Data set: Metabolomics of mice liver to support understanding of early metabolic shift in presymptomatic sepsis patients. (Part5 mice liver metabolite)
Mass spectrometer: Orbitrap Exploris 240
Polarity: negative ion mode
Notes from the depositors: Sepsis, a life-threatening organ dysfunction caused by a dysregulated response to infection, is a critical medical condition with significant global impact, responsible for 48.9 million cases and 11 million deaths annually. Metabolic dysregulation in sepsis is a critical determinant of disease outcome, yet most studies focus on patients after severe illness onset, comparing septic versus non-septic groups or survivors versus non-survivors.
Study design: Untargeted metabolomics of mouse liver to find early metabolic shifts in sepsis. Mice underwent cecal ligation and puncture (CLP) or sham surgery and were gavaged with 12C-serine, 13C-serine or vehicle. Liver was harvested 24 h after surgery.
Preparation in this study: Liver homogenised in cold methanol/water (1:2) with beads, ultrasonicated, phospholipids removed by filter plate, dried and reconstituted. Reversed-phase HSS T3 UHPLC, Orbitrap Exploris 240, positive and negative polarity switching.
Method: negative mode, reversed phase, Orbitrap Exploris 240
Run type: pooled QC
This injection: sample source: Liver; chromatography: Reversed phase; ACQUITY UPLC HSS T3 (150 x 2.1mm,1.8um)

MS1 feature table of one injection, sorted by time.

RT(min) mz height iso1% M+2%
8.62 233.155 8.7e4 - -
8.62 102.933 7.7e4 - -
8.62 316.801 6.1e4 - -
8.62 576.862 5.3e4 - -
8.62 654.805 4.1e4 - -
8.63 203.886 2.7e5 - -
8.63 150.876 1.4e5 - -
8.63 123.878 1.1e5 - -
8.63 176.909 8.1e4 - -
8.63 375.843 6.9e4 - -
8.63 556.817 6.9e4 - -
8.63 125.899 6.6e4 - -
8.63 175.962 5.2e4 - -
8.63 143.932 4.9e4 - -
8.63 190.888 4.5e4 - -
8.63 418.846 4.2e4 - -
8.63 171.879 4.0e4 - -
8.64 247.902 8.6e4 - -
8.64 275.906 7.4e4 - -
8.64 209.919 4.0e4 - -
8.66 536.805 6.0e4 - -
8.67 482.790 1.4e5 - -
8.68 142.914 2.5e5 - -
8.68 228.846 1.7e5 - -
8.68 186.904 1.6e5 - -
8.68 161.850 1.2e5 - -
8.68 180.906 8.7e4 - -
8.68 216.864 8.5e4 - -
8.68 147.947 5.5e4 - -
8.68 171.886 4.6e4 - -
8.68 83.931 4.4e4 - -
8.69 378.918 1.1e5 - -
8.69 448.133 8.5e4 - -
8.69 473.836 7.0e4 - -
8.69 207.968 5.7e4 - -
8.69 358.841 4.4e4 - -
8.69 104.929 4.2e4 - -
8.70 313.239 2.4e5 - -
8.70 458.161 1.1e5 - -
8.70 170.910 6.3e4 - -
8.70 353.849 6.2e4 - -
8.70 593.796 5.8e4 - -
8.70 497.849 5.1e4 - -
8.70 305.860 4.0e4 - -
8.71 175.910 4.6e4 - -
8.72 514.894 5.6e4 - -
8.72 278.889 5.5e4 - -
8.72 660.823 4.1e4 - -
8.72 738.767 3.9e4 - -
8.73 219.951 9.5e4 - -
8.74 602.793 9.3e4 - -
8.74 604.792 4.1e4 - -
8.74 756.740 3.9e4 - -
8.75 159.897 1.4e5 - -
8.75 310.857 5.2e4 - -
8.75 172.909 4.6e4 - -
8.75 231.871 4.2e4 - -
8.77 303.913 1.4e5 - -
8.77 453.787 7.0e4 - -
8.78 484.834 6.3e4 - -
8.78 388.155 5.4e4 - -
8.78 214.926 4.3e4 - -
8.79 390.906 1.1e5 - -
8.79 185.947 7.5e4 - -
8.80 615.268 2.3e5 30 -
8.80 110.976 1.4e5 - -
8.80 647.205 1.3e5 - -
8.80 761.198 1.3e5 - -
8.80 157.931 1.1e5 - -
8.80 677.239 9.2e4 - -
8.80 755.180 7.8e4 - -
8.80 570.210 7.8e4 - -
8.80 557.198 7.3e4 - -
8.80 647.133 7.2e4 - -
8.80 248.922 6.6e4 - -
8.80 615.194 6.3e4 - -
8.80 84.991 6.0e4 - -
8.80 444.879 5.1e4 - -
8.80 614.188 4.9e4 - -
8.80 600.235 4.7e4 - -
8.80 297.925 4.5e4 - -
8.80 131.944 4.5e4 - -
8.81 559.237 3.0e5 35 31
8.81 421.227 2.9e5 24 -
8.81 579.218 2.8e5 31 -
8.81 541.264 2.4e5 32 64
8.81 265.148 2.2e5 - -
8.81 496.284 2.1e5 - -
8.81 913.587 1.7e5 69 -
8.81 560.183 1.7e5 - -
8.81 725.148 1.7e5 44 39
8.81 501.202 1.6e5 - -
8.81 620.223 1.5e5 - -
8.81 565.239 1.4e5 39 -
8.81 523.289 1.3e5 - -
8.81 703.166 1.3e5 38 52
8.81 376.891 1.3e5 - -
8.81 609.252 1.3e5 - -
8.81 136.863 1.2e5 - -
8.81 598.240 1.2e5 - -
8.81 715.201 1.2e5 47 -
8.81 469.264 1.1e5 - -
8.81 737.497 1.1e5 - -
8.81 217.953 1.1e5 - -
8.81 229.937 1.1e5 - -
8.81 203.087 1.0e5 - -
8.81 455.313 9.3e4 - -
8.81 293.179 9.0e4 - -
8.81 935.513 8.5e4 - -
8.81 495.267 7.9e4 - -
8.81 944.518 7.9e4 - -
8.81 737.148 7.6e4 - -
8.81 101.981 7.5e4 - -
8.81 442.167 7.2e4 - -
8.81 839.139 7.0e4 - -
8.81 561.174 6.7e4 - -
8.81 655.165 6.6e4 - -
8.81 656.162 6.1e4 - -
8.81 683.256 5.5e4 - -
8.81 203.074 5.3e4 - -
8.81 562.179 5.0e4 - -
8.81 374.965 5.0e4 - -
8.81 574.145 4.9e4 - -
8.81 553.877 4.6e4 - -
8.81 302.874 4.5e4 - -
8.81 152.978 4.3e4 - -
8.82 693.211 3.1e5 34 28
8.82 527.275 2.2e5 30 -
8.82 456.304 2.1e5 - -
8.82 403.953 1.8e5 35 -
8.82 692.204 1.5e5 - -
8.82 494.228 1.4e5 - -
8.82 188.941 1.4e5 - -
8.82 118.993 1.2e5 - -
8.82 695.138 1.2e5 - -
8.82 338.874 1.1e5 - -
8.82 573.218 1.1e5 - -
8.82 553.211 1.0e5 - -
8.82 544.204 9.7e4 - -
8.82 793.136 9.5e4 - -
8.82 313.165 9.1e4 - -
8.82 530.204 8.1e4 - -
8.82 687.193 7.8e4 - -
8.82 669.162 7.7e4 - -
8.82 572.147 7.7e4 - -
8.82 649.132 7.5e4 - -
8.82 764.133 7.0e4 - -
8.82 569.306 6.0e4 - -
8.82 611.155 6.0e4 - -
8.82 189.940 5.5e4 - -
8.82 555.195 5.3e4 - -
8.82 349.903 5.0e4 - -
8.82 391.908 4.2e4 - -
8.82 357.911 4.0e4 - -
8.83 559.176 2.2e5 - -
8.83 569.206 2.0e5 - -
8.83 721.487 1.4e5 - -
8.83 455.188 1.2e5 - -
8.83 388.890 5.1e4 - -
8.83 231.924 4.8e4 - -
8.84 384.161 1.8e5 - -
8.84 255.929 1.2e5 - -
8.84 393.250 1.0e5 - -
8.84 300.920 8.6e4 - -
8.84 171.947 4.9e4 - -
8.84 141.936 4.7e4 - -
8.84 186.934 4.3e4 - -
8.85 446.161 1.7e5 - -
8.85 436.132 1.5e5 - -
8.85 394.152 1.1e5 - -
8.85 445.149 8.5e4 - -
8.85 472.109 6.2e4 - -
8.85 474.106 4.6e4 - -
8.85 380.922 4.0e4 - -
8.86 377.162 1.0e5 - -
8.88 102.933 7.3e4 - -
8.88 270.971 3.9e4 - -
8.89 610.810 5.2e4 - -
8.89 171.879 4.1e4 - -
8.89 285.853 4.0e4 - -
8.89 754.740 3.9e4 - -
8.90 462.878 6.9e4 - -
8.91 524.775 4.5e4 - -
8.94 544.998 1.5e5 55 -
8.94 530.025 9.1e4 - -
8.94 600.007 7.4e4 - -
8.94 190.934 6.3e4 - -
8.94 513.960 5.7e4 - -
8.94 174.926 5.1e4 - -
8.95 99.926 1.7e5 - -
8.95 133.907 1.6e5 - -
8.95 98.939 1.3e5 - -
8.95 525.087 9.9e4 - -
8.95 127.942 6.2e4 - -
8.95 83.931 5.6e4 - -
8.95 515.131 4.8e4 - -
8.95 673.743 3.9e4 - -
8.96 379.156 2.7e5 24 -
8.96 447.144 1.3e5 - -
8.96 457.099 1.1e5 - -
